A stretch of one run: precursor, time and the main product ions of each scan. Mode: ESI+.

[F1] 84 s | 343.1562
| m/z | rel. int. |
|---|---|
| 105.031 | 18 |
| 111.046 | 3 |
| 163.076 | 100 |
| 164.079 | 12 |
| 181.052 | 5 |
| 197.007 | 3 |
| 341.189 | 4 |

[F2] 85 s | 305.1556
| m/z | rel. int. |
|---|---|
| 97.026 | 5 |
| 105.035 | 11 |
| 114.997 | 6 |
| 121.029 | 5 |
| 124.971 | 7 |
| 137.043 | 5 |
| 151.037 | 6 |
| 165.050 | 6 |
| 179.010 | 7 |
| 194.951 | 6 |
| 195.101 | 7 |
| 196.014 | 8 |
| 203.055 | 9 |
| 229.093 | 7 |
| 237.035 | 7 |
| 243.021 | 5 |
| 252.917 | 7 |
| 268.090 | 5 |
| 283.030 | 10 |
| 285.226 | 7 |
| 286.146 | 5 |
| 305.156 | 100 |

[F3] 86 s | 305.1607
| m/z | rel. int. |
|---|---|
| 89.024 | 6 |
| 96.928 | 9 |
| 99.042 | 8 |
| 107.959 | 9 |
| 113.063 | 7 |
| 121.099 | 8 |
| 123.045 | 8 |
| 145.085 | 6 |
| 149.017 | 7 |
| 158.082 | 7 |
| 167.116 | 8 |
| 172.951 | 10 |
| 196.960 | 6 |
| 222.032 | 8 |
| 227.018 | 10 |
| 234.075 | 7 |
| 237.045 | 7 |
| 238.977 | 8 |
| 239.125 | 6 |
| 286.036 | 8 |
| 287.049 | 7 |
| 305.159 | 100 |

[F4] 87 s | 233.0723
| m/z | rel. int. |
|---|---|
| 105.029 | 60 |
| 109.103 | 29 |
| 111.045 | 25 |
| 113.970 | 47 |
| 139.068 | 35 |
| 169.060 | 49 |
| 174.028 | 47 |
| 179.002 | 39 |
| 186.060 | 29 |
| 198.014 | 29 |
| 209.045 | 28 |
| 209.064 | 59 |
| 211.016 | 31 |
| 215.032 | 100 |
| 217.097 | 27 |

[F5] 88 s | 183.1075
| m/z | rel. int. |
|---|---|
| 81.066 | 6 |
| 93.072 | 14 |
| 95.049 | 9 |
| 95.083 | 8 |
| 97.064 | 6 |
| 97.966 | 24 |
| 99.044 | 6 |
| 113.965 | 24 |
| 123.080 | 25 |
| 125.058 | 47 |
| 128.082 | 8 |
| 137.097 | 21 |
| 141.958 | 38 |
| 142.130 | 8 |
| 147.080 | 7 |
| 155.109 | 11 |
| 159.028 | 9 |
| 159.893 | 9 |
| 159.970 | 100 |
| 165.066 | 7 |
| 165.091 | 58 |
| 167.104 | 13 |

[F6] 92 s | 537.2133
| m/z | rel. int. |
|---|---|
| 105.028 | 3 |
| 164.003 | 3 |
| 200.127 | 4 |
| 223.095 | 6 |
| 225.106 | 14 |
| 334.092 | 4 |
| 337.105 | 100 |
| 338.105 | 13 |
| 365.141 | 5 |
| 506.984 | 3 |

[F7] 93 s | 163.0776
| m/z | rel. int. |
|---|---|
| 105.033 | 70 |
| 121.026 | 3 |
| 123.043 | 4 |
| 139.054 | 5 |
| 150.061 | 5 |
| 152.054 | 6 |
| 153.019 | 5 |
| 161.014 | 4 |
| 163.076 | 100 |

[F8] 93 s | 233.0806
| m/z | rel. int. |
|---|---|
| 105.031 | 11 |
| 110.061 | 3 |
| 111.980 | 3 |
| 137.055 | 3 |
| 137.098 | 2 |
| 158.056 | 3 |
| 163.079 | 2 |
| 167.101 | 3 |
| 168.929 | 2 |
| 172.068 | 3 |
| 175.010 | 3 |
| 175.059 | 3 |
| 186.996 | 2 |
| 187.074 | 3 |
| 189.043 | 3 |
| 197.008 | 3 |
| 204.052 | 2 |
| 209.064 | 5 |
| 210.065 | 4 |
| 215.014 | 3 |
| 221.033 | 4 |
| 233.079 | 100 |

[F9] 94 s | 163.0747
| m/z | rel. int. |
|---|---|
| 79.052 | 8 |
| 81.070 | 8 |
| 97.052 | 7 |
| 105.033 | 52 |
| 107.031 | 6 |
| 110.973 | 7 |
| 112.031 | 11 |
| 120.082 | 6 |
| 144.043 | 5 |
| 145.025 | 6 |
| 148.041 | 8 |
| 163.075 | 100 |

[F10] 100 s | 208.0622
| m/z | rel. int. |
|---|---|
| 106.038 | 8 |
| 134.015 | 6 |
| 134.059 | 13 |
| 139.034 | 8 |
| 145.027 | 6 |
| 149.059 | 5 |
| 151.045 | 8 |
| 155.013 | 6 |
| 160.986 | 5 |
| 162.055 | 100 |
| 164.063 | 9 |
| 173.047 | 7 |
| 175.025 | 5 |
| 190.058 | 11 |
| 191.032 | 9 |
| 196.977 | 5 |
| 197.007 | 4 |
| 198.010 | 4 |
| 206.038 | 6 |
| 208.061 | 10 |

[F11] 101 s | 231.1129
| m/z | rel. int. |
|---|---|
| 81.046 | 27 |
| 105.034 | 31 |
| 116.053 | 30 |
| 121.068 | 32 |
| 134.998 | 31 |
| 143.074 | 58 |
| 158.095 | 100 |
| 159.101 | 44 |
| 163.055 | 46 |
| 166.029 | 43 |
| 166.065 | 31 |
| 167.072 | 32 |
| 167.110 | 26 |
| 179.005 | 26 |
| 181.957 | 32 |
| 184.927 | 31 |
| 195.104 | 33 |
| 205.139 | 36 |
| 209.014 | 28 |
| 209.065 | 68 |
| 215.024 | 27 |
| 228.038 | 26 |

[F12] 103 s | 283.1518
| m/z | rel. int. |
|---|---|
| 121.095 | 9 |
| 123.078 | 12 |
| 130.096 | 12 |
| 137.077 | 8 |
| 163.073 | 9 |
| 175.023 | 8 |
| 177.005 | 9 |
| 177.107 | 8 |
| 178.089 | 10 |
| 178.114 | 9 |
| 193.139 | 9 |
| 199.004 | 8 |
| 215.021 | 8 |
| 235.102 | 9 |
| 236.101 | 12 |
| 241.128 | 8 |
| 260.209 | 8 |
| 263.901 | 13 |
| 265.138 | 15 |
| 267.008 | 8 |
| 281.130 | 10 |
| 283.153 | 100 |

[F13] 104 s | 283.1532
| m/z | rel. int. |
|---|---|
| 89.016 | 11 |
| 89.058 | 20 |
| 95.084 | 8 |
| 115.074 | 7 |
| 123.080 | 7 |
| 131.087 | 9 |
| 133.078 | 8 |
| 141.108 | 9 |
| 149.056 | 7 |
| 150.063 | 13 |
| 165.054 | 7 |
| 191.072 | 7 |
| 213.093 | 9 |
| 215.059 | 8 |
| 246.209 | 8 |
| 251.055 | 8 |
| 263.066 | 12 |
| 266.087 | 9 |
| 269.000 | 9 |
| 275.033 | 8 |
| 275.095 | 7 |
| 283.151 | 100 |

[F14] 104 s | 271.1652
| m/z | rel. int. |
|---|---|
| 95.089 | 8 |
| 97.027 | 16 |
| 121.065 | 8 |
| 124.074 | 6 |
| 139.026 | 10 |
| 147.116 | 8 |
| 150.014 | 8 |
| 151.044 | 6 |
| 154.090 | 7 |
| 163.078 | 6 |
| 165.992 | 7 |
| 167.042 | 10 |
| 180.103 | 8 |
| 197.087 | 9 |
| 217.132 | 9 |
| 219.052 | 11 |
| 226.100 | 7 |
| 244.027 | 7 |
| 250.093 | 9 |
| 253.111 | 11 |
| 259.119 | 7 |
| 271.166 | 100 |

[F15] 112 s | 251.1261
| m/z | rel. int. |
|---|---|
| 116.104 | 5 |
| 121.039 | 5 |
| 122.055 | 5 |
| 125.058 | 5 |
| 134.059 | 6 |
| 163.041 | 7 |
| 163.076 | 5 |
| 166.028 | 7 |
| 173.092 | 6 |
| 197.103 | 5 |
| 200.147 | 5 |
| 206.069 | 5 |
| 216.129 | 5 |
| 217.106 | 5 |
| 219.107 | 5 |
| 220.038 | 5 |
| 227.938 | 7 |
| 232.111 | 6 |
| 233.051 | 7 |
| 235.144 | 6 |
| 249.121 | 8 |
| 251.128 | 100 |

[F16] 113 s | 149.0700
| m/z | rel. int. |
|---|---|
| 77.037 | 7 |
| 97.066 | 7 |
| 105.033 | 100 |
| 107.034 | 4 |
| 120.077 | 5 |
| 126.043 | 10 |

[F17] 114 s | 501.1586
| m/z | rel. int. |
|---|---|
| 135.008 | 8 |
| 156.081 | 6 |
| 181.048 | 8 |
| 203.059 | 13 |
| 210.900 | 9 |
| 213.020 | 6 |
| 213.166 | 10 |
| 228.984 | 6 |
| 241.133 | 7 |
| 268.093 | 7 |
| 269.089 | 6 |
| 273.068 | 9 |
| 306.082 | 6 |
| 330.039 | 7 |
| 356.115 | 7 |
| 357.099 | 8 |
| 369.909 | 7 |
| 398.150 | 8 |
| 408.021 | 8 |
| 435.129 | 8 |
| 499.167 | 8 |
| 501.154 | 100 |

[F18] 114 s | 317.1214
| m/z | rel. int. |
|---|---|
| 102.091 | 4 |
| 105.033 | 12 |
| 149.060 | 100 |
| 150.063 | 16 |
| 194.057 | 5 |
| 197.081 | 5 |
| 209.082 | 4 |
| 227.087 | 4 |
| 281.100 | 4 |

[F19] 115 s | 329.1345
| m/z | rel. int. |
|---|---|
| 105.035 | 19 |
| 116.070 | 10 |
| 135.057 | 9 |
| 149.060 | 100 |
| 164.019 | 9 |
| 165.067 | 12 |
| 185.161 | 7 |
| 187.130 | 9 |
| 197.028 | 8 |
| 209.069 | 8 |
| 211.075 | 9 |
| 221.042 | 8 |
| 226.101 | 9 |
| 232.108 | 9 |
| 233.091 | 11 |
| 259.055 | 9 |
| 261.067 | 13 |
| 279.098 | 9 |
| 285.139 | 10 |
| 286.156 | 7 |
| 327.119 | 15 |
| 329.134 | 45 |

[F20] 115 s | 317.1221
| m/z | rel. int. |
|---|---|
| 105.034 | 8 |
| 149.059 | 100 |
| 150.062 | 14 |
| 167.071 | 4 |
| 194.056 | 3 |
| 197.078 | 4 |
| 209.080 | 4 |
| 251.089 | 3 |
| 281.104 | 7 |

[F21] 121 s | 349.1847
| m/z | rel. int. |
|---|---|
| 95.048 | 5 |
| 105.033 | 6 |
| 123.067 | 5 |
| 125.058 | 11 |
| 125.099 | 5 |
| 133.099 | 5 |
| 153.054 | 18 |
| 154.063 | 17 |
| 170.067 | 5 |
| 185.080 | 100 |
| 186.086 | 14 |
| 197.089 | 8 |
| 199.045 | 6 |
| 207.056 | 6 |
| 219.095 | 6 |
| 244.003 | 5 |
| 277.074 | 9 |
| 295.109 | 5 |
| 329.108 | 6 |
| 330.112 | 6 |
| 347.163 | 5 |
| 349.182 | 100 |

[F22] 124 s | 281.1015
| m/z | rel. int. |
|---|---|
| 95.045 | 12 |
| 153.055 | 32 |
| 154.065 | 14 |
| 169.048 | 19 |
| 170.059 | 14 |
| 184.070 | 22 |
| 185.080 | 71 |
| 186.087 | 14 |
| 188.068 | 20 |
| 189.057 | 14 |
| 223.014 | 14 |
| 223.055 | 75 |
| 223.100 | 15 |
| 232.060 | 19 |
| 253.111 | 14 |
| 259.068 | 64 |
| 263.109 | 14 |
| 264.099 | 17 |
| 268.070 | 100 |
| 269.072 | 13 |
| 277.075 | 23 |
| 281.100 | 45 |

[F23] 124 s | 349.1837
| m/z | rel. int. |
|---|---|
| 125.058 | 8 |
| 153.054 | 32 |
| 154.061 | 20 |
| 155.066 | 4 |
| 170.057 | 7 |
| 185.081 | 100 |
| 186.084 | 21 |
| 236.056 | 4 |
| 331.138 | 4 |
| 349.185 | 94 |

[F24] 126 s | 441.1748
| m/z | rel. int. |
|---|---|
| 105.036 | 6 |
| 142.016 | 5 |
| 160.992 | 5 |
| 163.074 | 5 |
| 178.099 | 6 |
| 197.060 | 4 |
| 198.122 | 6 |
| 201.044 | 7 |
| 234.080 | 5 |
| 237.057 | 5 |
| 243.084 | 6 |
| 251.116 | 10 |
| 253.036 | 6 |
| 313.069 | 5 |
| 345.112 | 8 |
| 356.121 | 5 |
| 360.048 | 5 |
| 379.148 | 5 |
| 399.818 | 7 |
| 423.147 | 7 |
| 439.174 | 10 |
| 441.174 | 100 |

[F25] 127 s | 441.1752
| m/z | rel. int. |
|---|---|
| 105.037 | 5 |
| 140.066 | 3 |
| 181.100 | 3 |
| 209.084 | 3 |
| 219.014 | 3 |
| 224.086 | 4 |
| 233.074 | 8 |
| 233.170 | 4 |
| 251.121 | 4 |
| 253.106 | 3 |
| 255.049 | 3 |
| 266.074 | 3 |
| 346.153 | 3 |
| 382.168 | 3 |
| 385.212 | 3 |
| 393.135 | 3 |
| 416.995 | 4 |
| 422.207 | 3 |
| 424.765 | 3 |
| 439.152 | 4 |
| 439.207 | 4 |
| 441.176 | 100 |

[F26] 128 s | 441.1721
| m/z | rel. int. |
|---|---|
| 96.041 | 6 |
| 105.037 | 6 |
| 107.087 | 7 |
| 127.040 | 6 |
| 161.104 | 7 |
| 171.090 | 6 |
| 178.105 | 7 |
| 202.131 | 6 |
| 225.069 | 8 |
| 233.082 | 10 |
| 241.169 | 7 |
| 295.103 | 7 |
| 305.130 | 7 |
| 319.113 | 6 |
| 337.103 | 14 |
| 396.192 | 7 |
| 400.084 | 6 |
| 419.959 | 6 |
| 439.157 | 9 |
| 439.202 | 8 |
| 439.224 | 8 |
| 441.175 | 100 |

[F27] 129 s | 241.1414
| m/z | rel. int. |
|---|---|
| 86.096 | 4 |
| 99.043 | 3 |
| 107.048 | 4 |
| 113.057 | 4 |
| 121.107 | 3 |
| 123.043 | 4 |
| 131.060 | 4 |
| 138.094 | 4 |
| 157.017 | 4 |
| 163.073 | 6 |
| 164.071 | 7 |
| 181.089 | 4 |
| 191.079 | 4 |
| 195.012 | 4 |
| 195.102 | 7 |
| 205.007 | 4 |
| 213.137 | 5 |
| 218.081 | 4 |
| 219.049 | 8 |
| 222.114 | 4 |
| 239.100 | 4 |
| 241.140 | 100 |

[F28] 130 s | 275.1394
| m/z | rel. int. |
|---|---|
| 86.060 | 7 |
| 95.063 | 11 |
| 101.055 | 8 |
| 105.029 | 8 |
| 109.026 | 8 |
| 124.084 | 8 |
| 130.058 | 9 |
| 135.049 | 7 |
| 136.060 | 10 |
| 152.064 | 7 |
| 159.103 | 9 |
| 178.087 | 7 |
| 178.949 | 14 |
| 183.088 | 8 |
| 215.030 | 18 |
| 229.050 | 8 |
| 233.232 | 10 |
| 238.045 | 8 |
| 241.108 | 9 |
| 248.050 | 9 |
| 273.072 | 8 |
| 275.139 | 100 |

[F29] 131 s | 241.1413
| m/z | rel. int. |
|---|---|
| 86.096 | 2 |
| 99.044 | 5 |
| 100.049 | 2 |
| 106.039 | 2 |
| 113.059 | 5 |
| 121.105 | 3 |
| 123.080 | 2 |
| 126.056 | 3 |
| 146.102 | 2 |
| 155.069 | 2 |
| 161.067 | 2 |
| 165.073 | 2 |
| 172.040 | 3 |
| 173.039 | 2 |
| 177.091 | 2 |
| 193.094 | 3 |
| 205.096 | 3 |
| 217.026 | 2 |
| 219.039 | 4 |
| 223.134 | 3 |
| 234.112 | 3 |
| 241.141 | 100 |

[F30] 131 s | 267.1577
| m/z | rel. int. |
|---|---|
| 142.975 | 7 |
| 147.056 | 8 |
| 156.088 | 14 |
| 170.119 | 8 |
| 175.113 | 9 |
| 189.140 | 12 |
| 197.012 | 14 |
| 200.992 | 8 |
| 202.078 | 11 |
| 203.089 | 10 |
| 205.121 | 9 |
| 215.025 | 9 |
| 216.027 | 11 |
| 233.153 | 8 |
| 245.135 | 10 |
| 249.132 | 9 |
| 251.080 | 8 |
| 257.130 | 14 |
| 261.067 | 13 |
| 262.077 | 9 |
| 265.106 | 12 |
| 267.156 | 100 |

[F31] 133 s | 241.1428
| m/z | rel. int. |
|---|---|
| 97.065 | 5 |
| 99.082 | 5 |
| 111.080 | 4 |
| 115.030 | 5 |
| 131.091 | 6 |
| 143.039 | 5 |
| 163.070 | 6 |
| 181.083 | 4 |
| 183.051 | 4 |
| 188.015 | 4 |
| 197.031 | 5 |
| 207.053 | 8 |
| 207.114 | 5 |
| 217.073 | 6 |
| 218.136 | 4 |
| 220.096 | 5 |
| 222.115 | 4 |
| 224.128 | 5 |
| 226.042 | 5 |
| 230.041 | 5 |
| 233.031 | 4 |
| 241.143 | 100 |

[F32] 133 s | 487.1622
| m/z | rel. int. |
|---|---|
| 137.056 | 10 |
| 158.087 | 5 |
| 181.043 | 5 |
| 207.065 | 6 |
| 209.080 | 46 |
| 209.121 | 5 |
| 210.087 | 11 |
| 229.808 | 4 |
| 231.062 | 6 |
| 241.143 | 7 |
| 261.062 | 4 |
| 265.113 | 6 |
| 266.120 | 4 |
| 281.136 | 6 |
| 292.145 | 4 |
| 299.139 | 5 |
| 301.073 | 100 |
| 301.163 | 4 |
| 302.076 | 9 |
| 307.111 | 5 |
| 484.207 | 4 |
| 485.198 | 5 |

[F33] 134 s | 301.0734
| m/z | rel. int. |
|---|---|
| 99.044 | 4 |
| 115.070 | 4 |
| 123.080 | 4 |
| 161.102 | 5 |
| 167.070 | 6 |
| 214.113 | 4 |
| 221.123 | 5 |
| 223.091 | 4 |
| 226.031 | 6 |
| 227.061 | 5 |
| 227.089 | 7 |
| 232.084 | 4 |
| 262.128 | 6 |
| 267.132 | 5 |
| 282.114 | 6 |
| 283.082 | 6 |
| 283.113 | 9 |
| 283.149 | 4 |
| 299.076 | 5 |
| 299.144 | 14 |
| 299.201 | 5 |
| 301.071 | 100 |

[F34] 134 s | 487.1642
| m/z | rel. int. |
|---|---|
| 97.885 | 4 |
| 127.038 | 6 |
| 137.035 | 5 |
| 145.031 | 5 |
| 209.079 | 32 |
| 233.053 | 4 |
| 253.112 | 4 |
| 261.080 | 6 |
| 275.118 | 4 |
| 279.114 | 6 |
| 299.147 | 5 |
| 300.132 | 4 |
| 301.071 | 100 |
| 302.080 | 28 |
| 307.122 | 4 |
| 320.110 | 4 |
| 379.112 | 5 |
| 398.448 | 4 |
| 426.166 | 4 |
| 480.119 | 4 |
| 485.195 | 4 |
| 485.450 | 4 |

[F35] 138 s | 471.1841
| m/z | rel. int. |
|---|---|
| 116.072 | 6 |
| 128.042 | 5 |
| 155.072 | 7 |
| 165.053 | 4 |
| 171.036 | 6 |
| 172.138 | 6 |
| 209.122 | 5 |
| 211.090 | 7 |
| 234.083 | 10 |
| 243.087 | 9 |
| 261.107 | 7 |
| 283.147 | 13 |
| 307.107 | 5 |
| 311.148 | 5 |
| 340.111 | 6 |
| 353.150 | 5 |
| 370.134 | 5 |
| 406.122 | 5 |
| 468.195 | 8 |
| 469.195 | 9 |
| 469.239 | 5 |
| 471.183 | 100 |

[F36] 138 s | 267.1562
| m/z | rel. int. |
|---|---|
| 82.075 | 6 |
| 111.068 | 6 |
| 121.105 | 5 |
| 135.078 | 6 |
| 135.125 | 8 |
| 145.047 | 5 |
| 162.094 | 8 |
| 170.074 | 11 |
| 180.010 | 6 |
| 185.026 | 5 |
| 197.005 | 5 |
| 203.006 | 5 |
| 209.017 | 5 |
| 209.115 | 13 |
| 217.081 | 6 |
| 249.139 | 7 |
| 250.122 | 6 |
| 251.098 | 5 |
| 251.146 | 7 |
| 258.056 | 7 |
| 265.070 | 6 |
| 267.157 | 100 |

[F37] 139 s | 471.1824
| m/z | rel. int. |
|---|---|
| 139.054 | 9 |
| 145.051 | 12 |
| 174.054 | 9 |
| 183.070 | 8 |
| 187.123 | 7 |
| 195.097 | 9 |
| 224.078 | 8 |
| 234.085 | 15 |
| 252.074 | 8 |
| 253.142 | 7 |
| 272.166 | 8 |
| 274.096 | 9 |
| 283.152 | 22 |
| 306.136 | 7 |
| 320.112 | 9 |
| 323.987 | 9 |
| 333.029 | 8 |
| 435.257 | 7 |
| 440.148 | 8 |
| 469.151 | 13 |
| 469.196 | 15 |
| 471.184 | 100 |

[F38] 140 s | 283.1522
| m/z | rel. int. |
|---|---|
| 84.960 | 1 |
| 105.035 | 1 |
| 125.071 | 2 |
| 144.064 | 2 |
| 146.073 | 1 |
| 150.948 | 1 |
| 151.041 | 1 |
| 154.129 | 1 |
| 155.032 | 1 |
| 163.087 | 1 |
| 177.072 | 1 |
| 184.110 | 1 |
| 203.105 | 1 |
| 218.072 | 2 |
| 242.070 | 1 |
| 243.154 | 2 |
| 258.921 | 2 |
| 265.143 | 12 |
| 266.143 | 3 |
| 268.079 | 2 |
| 281.136 | 11 |
| 283.152 | 100 |

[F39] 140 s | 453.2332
| m/z | rel. int. |
|---|---|
| 109.064 | 14 |
| 149.058 | 11 |
| 200.066 | 10 |
| 219.141 | 12 |
| 225.089 | 14 |
| 233.021 | 11 |
| 236.087 | 10 |
| 237.120 | 10 |
| 242.127 | 10 |
| 255.030 | 12 |
| 265.145 | 21 |
| 309.066 | 11 |
| 313.110 | 15 |
| 363.109 | 13 |
| 382.082 | 11 |
| 399.976 | 11 |
| 401.055 | 11 |
| 435.219 | 36 |
| 436.231 | 16 |
| 451.101 | 12 |
| 451.237 | 13 |
| 453.229 | 100 |

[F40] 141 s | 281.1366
| m/z | rel. int. |
|---|---|
| 92.051 | 3 |
| 99.043 | 4 |
| 105.071 | 3 |
| 130.089 | 4 |
| 150.055 | 6 |
| 154.063 | 5 |
| 174.990 | 5 |
| 179.009 | 4 |
| 180.039 | 8 |
| 191.056 | 4 |
| 204.054 | 4 |
| 206.091 | 4 |
| 221.083 | 5 |
| 261.040 | 3 |
| 264.131 | 5 |
| 264.165 | 5 |
| 265.139 | 24 |
| 266.143 | 4 |
| 268.077 | 4 |
| 270.993 | 5 |
| 279.105 | 3 |
| 281.136 | 100 |

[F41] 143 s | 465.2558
| m/z | rel. int. |
|---|---|
| 156.046 | 55 |
| 170.097 | 14 |
| 173.076 | 35 |
| 181.097 | 15 |
| 187.124 | 45 |
| 199.109 | 26 |
| 201.070 | 15 |
| 207.100 | 12 |
| 215.117 | 54 |
| 225.079 | 12 |
| 233.075 | 16 |
| 251.124 | 15 |
| 260.143 | 42 |
| 298.124 | 26 |
| 302.165 | 28 |
| 319.186 | 42 |
| 365.225 | 27 |
| 413.752 | 15 |
| 433.274 | 18 |
| 456.747 | 15 |
| 463.157 | 12 |
| 465.253 | 100 |

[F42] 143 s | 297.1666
| m/z | rel. int. |
|---|---|
| 93.100 | 34 |
| 95.088 | 29 |
| 141.066 | 100 |
| 142.039 | 32 |
| 146.054 | 45 |
| 153.053 | 24 |
| 159.070 | 23 |
| 180.030 | 31 |
| 181.050 | 96 |
| 181.077 | 29 |
| 190.943 | 23 |
| 201.007 | 49 |
| 204.034 | 36 |
| 219.019 | 45 |
| 231.014 | 24 |
| 241.107 | 25 |
| 268.906 | 25 |
| 272.084 | 26 |
| 279.167 | 35 |
| 281.150 | 24 |
| 289.107 | 29 |
| 295.134 | 27 |

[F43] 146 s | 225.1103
| m/z | rel. int. |
|---|---|
| 91.053 | 6 |
| 99.043 | 14 |
| 101.026 | 6 |
| 109.049 | 8 |
| 130.112 | 8 |
| 131.052 | 6 |
| 132.175 | 7 |
| 139.037 | 6 |
| 143.999 | 6 |
| 149.096 | 12 |
| 161.126 | 7 |
| 165.919 | 6 |
| 167.103 | 9 |
| 183.130 | 7 |
| 189.074 | 7 |
| 191.080 | 8 |
| 195.067 | 7 |
| 205.091 | 7 |
| 206.085 | 6 |
| 207.141 | 10 |
| 211.160 | 6 |
| 225.112 | 100 |

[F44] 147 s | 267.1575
| m/z | rel. int. |
|---|---|
| 101.062 | 2 |
| 121.031 | 2 |
| 131.093 | 2 |
| 160.076 | 3 |
| 163.114 | 2 |
| 173.101 | 2 |
| 189.065 | 2 |
| 193.111 | 2 |
| 197.028 | 2 |
| 210.094 | 2 |
| 213.112 | 2 |
| 219.106 | 2 |
| 221.156 | 2 |
| 222.083 | 2 |
| 229.075 | 2 |
| 231.128 | 2 |
| 248.165 | 3 |
| 249.144 | 10 |
| 250.149 | 2 |
| 258.130 | 3 |
| 265.296 | 2 |
| 267.158 | 100 |

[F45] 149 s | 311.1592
| m/z | rel. int. |
|---|---|
| 105.035 | 3 |
| 141.067 | 12 |
| 151.113 | 3 |
| 175.109 | 4 |
| 184.060 | 3 |
| 193.081 | 3 |
| 211.011 | 3 |
| 215.052 | 2 |
| 222.898 | 4 |
| 223.090 | 4 |
| 231.052 | 5 |
| 234.070 | 2 |
| 249.062 | 5 |
| 254.092 | 3 |
| 265.042 | 4 |
| 267.117 | 3 |
| 270.039 | 2 |
| 289.089 | 3 |
| 293.144 | 6 |
| 309.128 | 10 |
| 309.164 | 10 |
| 311.159 | 100 |

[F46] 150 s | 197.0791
| m/z | rel. int. |
|---|---|
| 84.887 | 7 |
| 86.097 | 7 |
| 93.069 | 6 |
| 95.084 | 10 |
| 96.051 | 6 |
| 110.988 | 5 |
| 111.983 | 7 |
| 116.029 | 7 |
| 119.002 | 5 |
| 125.057 | 7 |
| 125.963 | 4 |
| 128.032 | 6 |
| 135.079 | 4 |
| 136.119 | 12 |
| 139.077 | 6 |
| 141.093 | 6 |
| 151.110 | 9 |
| 169.057 | 7 |
| 179.071 | 6 |
| 181.126 | 6 |
| 185.036 | 4 |
| 197.079 | 100 |

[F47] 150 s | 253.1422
| m/z | rel. int. |
|---|---|
| 85.029 | 10 |
| 95.086 | 8 |
| 97.032 | 7 |
| 105.035 | 9 |
| 124.081 | 8 |
| 149.135 | 8 |
| 164.057 | 10 |
| 179.065 | 9 |
| 201.031 | 8 |
| 202.094 | 11 |
| 205.097 | 10 |
| 219.102 | 9 |
| 222.040 | 10 |
| 222.138 | 7 |
| 227.177 | 10 |
| 233.086 | 8 |
| 235.107 | 8 |
| 235.125 | 8 |
| 236.014 | 10 |
| 237.164 | 11 |
| 239.103 | 15 |
| 253.143 | 100 |

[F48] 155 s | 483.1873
| m/z | rel. int. |
|---|---|
| 123.119 | 5 |
| 139.175 | 6 |
| 145.051 | 5 |
| 167.074 | 8 |
| 175.075 | 8 |
| 177.094 | 6 |
| 190.065 | 7 |
| 192.080 | 7 |
| 205.086 | 20 |
| 206.091 | 10 |
| 207.102 | 32 |
| 247.091 | 7 |
| 267.156 | 6 |
| 276.136 | 6 |
| 279.123 | 6 |
| 303.121 | 7 |
| 352.153 | 6 |
| 363.143 | 7 |
| 467.259 | 6 |
| 480.197 | 7 |
| 481.164 | 6 |
| 481.264 | 100 |

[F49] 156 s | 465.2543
| m/z | rel. int. |
|---|---|
| 133.093 | 19 |
| 153.057 | 16 |
| 156.049 | 100 |
| 160.107 | 17 |
| 173.073 | 47 |
| 187.123 | 38 |
| 199.110 | 18 |
| 201.069 | 60 |
| 215.119 | 60 |
| 243.111 | 23 |
| 257.140 | 38 |
| 260.139 | 38 |
| 261.125 | 20 |
| 262.134 | 16 |
| 267.147 | 20 |
| 298.176 | 23 |
| 302.161 | 33 |
| 319.187 | 43 |
| 413.752 | 44 |
| 414.255 | 23 |
| 434.295 | 19 |
| 446.331 | 20 |

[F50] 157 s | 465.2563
| m/z | rel. int. |
|---|---|
| 156.048 | 19 |
| 171.112 | 7 |
| 173.074 | 30 |
| 181.097 | 8 |
| 187.123 | 12 |
| 201.069 | 48 |
| 215.118 | 36 |
| 216.121 | 9 |
| 243.107 | 7 |
| 257.140 | 6 |
| 260.140 | 26 |
| 302.164 | 29 |
| 319.190 | 32 |
| 320.191 | 8 |
| 365.224 | 15 |
| 413.756 | 17 |
| 414.249 | 13 |
| 414.752 | 6 |
| 446.331 | 8 |
| 451.258 | 6 |
| 456.246 | 8 |
| 465.257 | 100 |

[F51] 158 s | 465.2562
| m/z | rel. int. |
|---|---|
| 76.022 | 7 |
| 156.047 | 27 |
| 173.075 | 30 |
| 187.124 | 11 |
| 199.108 | 5 |
| 201.068 | 33 |
| 215.119 | 33 |
| 216.126 | 7 |
| 243.115 | 7 |
| 257.137 | 11 |
| 260.138 | 39 |
| 261.144 | 9 |
| 295.159 | 7 |
| 302.161 | 14 |
| 319.186 | 27 |
| 320.189 | 10 |
| 365.226 | 11 |
| 413.753 | 28 |
| 414.252 | 9 |
| 432.277 | 6 |
| 446.322 | 9 |
| 465.257 | 100 |

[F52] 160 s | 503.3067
| m/z | rel. int. |
|---|---|
| 89.058 | 89 |
| 133.086 | 100 |
| 134.089 | 13 |
| 156.047 | 13 |
| 163.992 | 13 |
| 177.112 | 55 |
| 221.146 | 21 |
| 229.040 | 13 |
| 245.131 | 15 |
| 261.105 | 29 |
| 265.105 | 12 |
| 265.142 | 47 |
| 277.105 | 18 |
| 279.120 | 14 |
| 287.089 | 14 |
| 291.123 | 18 |
| 292.133 | 15 |
| 308.111 | 12 |
| 371.227 | 12 |
| 500.255 | 12 |
| 501.183 | 18 |
| 503.309 | 98 |

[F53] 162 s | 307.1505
| m/z | rel. int. |
|---|---|
| 127.041 | 6 |
| 133.096 | 6 |
| 145.101 | 7 |
| 149.132 | 8 |
| 159.116 | 6 |
| 172.948 | 10 |
| 175.085 | 9 |
| 176.073 | 10 |
| 188.106 | 7 |
| 197.016 | 6 |
| 254.027 | 7 |
| 259.096 | 7 |
| 264.020 | 8 |
| 267.008 | 8 |
| 277.188 | 7 |
| 282.703 | 6 |
| 283.049 | 7 |
| 286.132 | 10 |
| 287.148 | 12 |
| 299.141 | 13 |
| 305.151 | 16 |
| 307.153 | 100 |

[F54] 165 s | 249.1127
| m/z | rel. int. |
|---|---|
| 91.055 | 9 |
| 97.056 | 6 |
| 99.044 | 7 |
| 116.061 | 5 |
| 134.092 | 5 |
| 141.068 | 11 |
| 144.059 | 6 |
| 145.107 | 5 |
| 150.062 | 5 |
| 151.064 | 8 |
| 157.049 | 6 |
| 159.081 | 16 |
| 167.105 | 5 |
| 172.051 | 8 |
| 173.062 | 6 |
| 190.055 | 6 |
| 204.086 | 10 |
| 205.055 | 5 |
| 231.111 | 7 |
| 238.100 | 12 |
| 240.779 | 8 |
| 249.110 | 100 |

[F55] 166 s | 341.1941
| m/z | rel. int. |
|---|---|
| 105.033 | 28 |
| 161.057 | 8 |
| 163.076 | 100 |
| 164.078 | 6 |
| 175.077 | 7 |
| 178.077 | 7 |
| 181.049 | 33 |
| 199.065 | 8 |
| 225.108 | 16 |
| 248.085 | 10 |
| 267.154 | 9 |
| 278.177 | 6 |
| 283.141 | 6 |
| 297.062 | 7 |
| 298.102 | 6 |
| 307.193 | 8 |
| 320.072 | 7 |
| 322.165 | 7 |
| 322.190 | 6 |
| 339.112 | 14 |
| 339.183 | 14 |
| 341.191 | 54 |

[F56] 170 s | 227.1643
| m/z | rel. int. |
|---|---|
| 85.063 | 7 |
| 99.043 | 9 |
| 99.079 | 5 |
| 109.101 | 41 |
| 119.084 | 6 |
| 123.080 | 22 |
| 125.096 | 20 |
| 127.075 | 9 |
| 127.112 | 51 |
| 133.102 | 10 |
| 135.082 | 7 |
| 141.091 | 5 |
| 149.132 | 10 |
| 151.112 | 46 |
| 153.093 | 6 |
| 167.144 | 8 |
| 169.123 | 10 |
| 173.132 | 9 |
| 191.143 | 18 |
| 209.154 | 100 |
| 210.156 | 8 |
| 227.166 | 52 |

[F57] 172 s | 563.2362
| m/z | rel. int. |
|---|---|
| 204.068 | 15 |
| 207.068 | 15 |
| 227.060 | 21 |
| 245.071 | 29 |
| 245.141 | 20 |
| 247.094 | 80 |
| 259.117 | 16 |
| 263.081 | 17 |
| 263.124 | 15 |
| 285.129 | 16 |
| 299.094 | 18 |
| 301.100 | 45 |
| 303.124 | 17 |
| 305.136 | 22 |
| 319.109 | 65 |
| 320.112 | 15 |
| 325.219 | 15 |
| 337.101 | 60 |
| 365.130 | 19 |
| 546.215 | 16 |
| 546.251 | 17 |
| 563.236 | 100 |

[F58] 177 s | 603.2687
| m/z | rel. int. |
|---|---|
| 209.049 | 4 |
| 227.060 | 20 |
| 245.071 | 36 |
| 263.081 | 38 |
| 264.084 | 5 |
| 415.164 | 100 |
| 416.169 | 18 |
| 417.165 | 4 |
| 433.175 | 4 |

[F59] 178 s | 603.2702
| m/z | rel. int. |
|---|---|
| 209.048 | 5 |
| 227.059 | 19 |
| 228.063 | 3 |
| 245.070 | 36 |
| 246.072 | 4 |
| 263.081 | 42 |
| 264.084 | 5 |
| 415.165 | 100 |
| 416.169 | 31 |
| 417.173 | 4 |

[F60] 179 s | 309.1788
| m/z | rel. int. |
|---|---|
| 83.084 | 14 |
| 109.099 | 6 |
| 126.091 | 47 |
| 127.093 | 5 |
| 135.082 | 4 |
| 147.043 | 7 |
| 166.080 | 11 |
| 215.094 | 4 |
| 218.068 | 4 |
| 218.117 | 4 |
| 223.074 | 8 |
| 236.118 | 6 |
| 237.089 | 6 |
| 247.082 | 5 |
| 251.068 | 12 |
| 251.120 | 4 |
| 283.094 | 4 |
| 291.169 | 67 |
| 292.175 | 15 |
| 293.079 | 9 |
| 293.173 | 5 |
| 307.153 | 100 |

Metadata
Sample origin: Homo sapiens
Acquired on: maXis
Preparation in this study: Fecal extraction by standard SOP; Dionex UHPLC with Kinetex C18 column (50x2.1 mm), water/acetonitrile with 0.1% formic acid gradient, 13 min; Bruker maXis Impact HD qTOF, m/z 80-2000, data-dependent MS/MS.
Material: feces
Title: Danone fermentation study
Keywords: fecal, fermentation, fermented foods
MassIVE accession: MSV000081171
